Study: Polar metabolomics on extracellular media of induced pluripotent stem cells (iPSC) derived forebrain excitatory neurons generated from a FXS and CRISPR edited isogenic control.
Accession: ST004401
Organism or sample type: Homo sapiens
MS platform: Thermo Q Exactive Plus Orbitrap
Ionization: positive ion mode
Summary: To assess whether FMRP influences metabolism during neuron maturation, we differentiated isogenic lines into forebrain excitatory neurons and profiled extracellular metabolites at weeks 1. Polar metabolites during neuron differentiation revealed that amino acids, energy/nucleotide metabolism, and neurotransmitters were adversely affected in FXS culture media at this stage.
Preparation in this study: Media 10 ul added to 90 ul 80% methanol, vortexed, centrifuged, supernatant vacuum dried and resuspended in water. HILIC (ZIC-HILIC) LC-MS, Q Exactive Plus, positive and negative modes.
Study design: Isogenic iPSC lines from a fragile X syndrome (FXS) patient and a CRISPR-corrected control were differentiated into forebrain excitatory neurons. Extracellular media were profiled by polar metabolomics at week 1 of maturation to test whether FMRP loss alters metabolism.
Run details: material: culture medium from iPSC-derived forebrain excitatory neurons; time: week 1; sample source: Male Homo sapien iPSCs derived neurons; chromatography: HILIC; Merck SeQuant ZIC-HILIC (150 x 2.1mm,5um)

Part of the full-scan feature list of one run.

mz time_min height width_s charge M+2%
98.072 0.12 1.8e6 121 - -
104.107 0.27 8.1e5 20 - -
73.077 0.32 1.7e6 20 - -
112.087 0.37 1.4e6 122 - -
73.077 0.49 1.6e6 41 - -
104.107 0.61 6.9e5 10 - -
107.061 0.87 9.6e5 81 1 -
104.107 0.87 8.3e5 81 - -
168.069 0.90 5.1e6 58 - -
127.087 0.90 7.0e5 80 - -
130.159 1.04 1.2e7 36 1 -
74.097 1.14 4.2e6 12 - -
73.077 1.14 1.9e6 49 - -
97.076 1.14 1.5e6 119 - -
110.072 1.14 9.3e5 122 - -
95.061 1.14 8.7e5 26 - -
83.061 1.14 6.6e5 12 - -
116.071 1.16 7.6e5 67 - -
113.071 1.24 5.7e5 116 - -
83.061 1.33 6.2e5 32 - -
74.097 1.55 4.7e6 35 - -
127.087 1.55 7.2e5 26 - -
95.061 1.58 7.7e5 17 - -
130.123 1.58 7.1e5 102 - -
124.087 1.58 6.0e5 111 - -
237.196 1.70 9.9e5 45 - -
111.092 1.70 6.0e5 9 - -
95.061 1.77 8.6e5 6 - -
111.092 1.77 6.2e5 17 - -
168.069 1.87 2.5e6 16 - -
95.061 1.89 6.7e5 12 - -
73.077 1.92 1.3e6 10 - -
131.118 1.92 9.8e5 32 - -
127.087 1.92 5.9e5 16 - -
393.286 1.99 6.8e6 9 1 3
376.259 1.99 4.7e6 9 1 3
449.348 1.99 1.8e6 9 1 -
421.317 1.99 1.0e6 9 1 -
387.180 2.01 1.3e6 9 1 -
98.984 2.04 1.3e6 6 - -
